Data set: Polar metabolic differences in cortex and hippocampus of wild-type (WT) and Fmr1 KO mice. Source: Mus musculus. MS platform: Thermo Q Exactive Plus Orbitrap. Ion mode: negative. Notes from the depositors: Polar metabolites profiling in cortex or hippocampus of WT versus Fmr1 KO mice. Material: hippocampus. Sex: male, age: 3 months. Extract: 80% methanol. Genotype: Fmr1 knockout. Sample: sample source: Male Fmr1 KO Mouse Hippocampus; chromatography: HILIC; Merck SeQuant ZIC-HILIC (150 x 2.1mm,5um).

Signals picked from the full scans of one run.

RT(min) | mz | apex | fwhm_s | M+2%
12.43 | 78.958 | 4.2e5 | 4 | -
12.51 | 89.023 | 2.7e6 | 6 | -
12.65 | 320.062 | 4.1e6 | 15 | -
12.65 | 302.052 | 2.9e6 | 15 | 2
12.65 | 145.097 | 2.5e6 | 25 | -
12.65 | 240.051 | 8.9e5 | 15 | 1
12.65 | 342.044 | 3.8e5 | 16 | 3
12.72 | 106.040 | 1.6e6 | 13 | -
12.72 | 109.039 | 4.2e5 | 13 | -
12.80 | 106.040 | 8.4e5 | 4 | -
12.80 | 96.968 | 4.0e5 | 20 | -
12.85 | 78.958 | 3.7e5 | 9 | -
12.87 | 89.023 | 2.6e6 | 6 | -
12.89 | 107.035 | 6.1e5 | 9 | -
12.94 | 89.023 | 2.4e6 | 4 | -
12.94 | 78.958 | 3.4e5 | 10 | -
12.97 | 106.040 | 1.6e6 | 12 | -
12.97 | 102.055 | 7.2e5 | 137 | -
12.97 | 132.056 | 4.3e5 | 9 | -
12.99 | 94.979 | 2.2e6 | 165 | -
13.04 | 107.035 | 6.2e5 | 4 | -
13.04 | 131.081 | 4.2e5 | 7 | -
13.09 | 89.023 | 2.8e6 | 10 | -
13.11 | 106.040 | 1.1e6 | 4 | -
13.11 | 107.035 | 4.2e5 | 12 | -
13.14 | 78.958 | 3.6e5 | 10 | -
13.19 | 106.040 | 9.2e5 | 6 | -
13.19 | 96.968 | 4.0e5 | 9 | -
13.23 | 173.104 | 3.2e6 | 25 | -
13.23 | 93.033 | 1.2e6 | 103 | -
13.23 | 131.081 | 9.8e5 | 22 | -
13.28 | 106.040 | 1.5e6 | 9 | -
13.28 | 107.035 | 6.7e5 | 4 | -
13.50 | 89.023 | 2.6e6 | 16 | -
13.52 | 106.040 | 8.5e5 | 6 | -
13.67 | 166.053 | 3.4e5 | 13 | -
13.79 | 106.040 | 1.3e6 | 12 | -
13.79 | 107.035 | 4.9e5 | 6 | -
13.89 | 89.023 | 2.2e6 | 6 | -
13.96 | 166.053 | 3.5e5 | 31 | -
14.01 | 106.040 | 1.6e6 | 10 | -
14.06 | 107.035 | 6.1e5 | 25 | -
14.08 | 89.023 | 2.4e6 | 22 | -
14.26 | 106.040 | 1.4e6 | 15 | -
14.26 | 109.040 | 4.4e5 | 25 | -
14.40 | 89.023 | 2.3e6 | 6 | -
14.55 | 89.023 | 2.5e6 | 13 | -
14.57 | 106.040 | 1.2e6 | 4 | -
14.57 | 109.040 | 3.7e5 | 26 | -
14.69 | 116.927 | 3.9e5 | 16 | -
14.72 | 94.979 | 2.0e6 | 7 | -
14.72 | 106.040 | 6.7e5 | 4 | -
14.74 | 89.023 | 2.7e6 | 18 | -
14.77 | 166.053 | 3.5e5 | 4 | -
14.84 | 102.055 | 6.5e5 | 12 | -
14.86 | 94.979 | 2.0e6 | 23 | -
14.89 | 106.040 | 8.8e5 | 6 | -
14.91 | 166.053 | 3.7e5 | 9 | -
14.99 | 166.053 | 3.5e5 | 6 | -
15.06 | 89.023 | 2.4e6 | 25 | -
15.11 | 106.040 | 1.0e6 | 12 | -
15.16 | 102.055 | 5.9e5 | 13 | -
15.16 | 166.053 | 3.7e5 | 9 | -
15.30 | 102.055 | 5.7e5 | 9 | -
15.42 | 106.040 | 7.4e5 | 6 | -
15.50 | 89.023 | 2.3e6 | 19 | -
15.50 | 166.053 | 3.8e5 | 29 | -
15.52 | 102.055 | 5.5e5 | 15 | -
15.57 | 174.040 | 3.3e5 | 6 | -
15.64 | 106.040 | 1.2e6 | 6 | 2
15.64 | 107.035 | 4.7e5 | 6 | -
15.64 | 109.040 | 3.9e5 | 7 | -
15.72 | 89.023 | 2.1e6 | 18 | -
15.74 | 106.040 | 5.3e5 | 10 | -
15.98 | 89.023 | 2.3e6 | 7 | -
16.11 | 166.053 | 3.8e5 | 9 | -
16.13 | 94.979 | 1.9e6 | 12 | -
16.20 | 89.023 | 2.6e6 | 15 | -
16.20 | 106.040 | 8.8e5 | 19 | -
16.20 | 102.055 | 7.7e5 | 23 | -
16.20 | 107.035 | 3.4e5 | 20 | -
16.33 | 89.023 | 2.3e6 | 10 | -
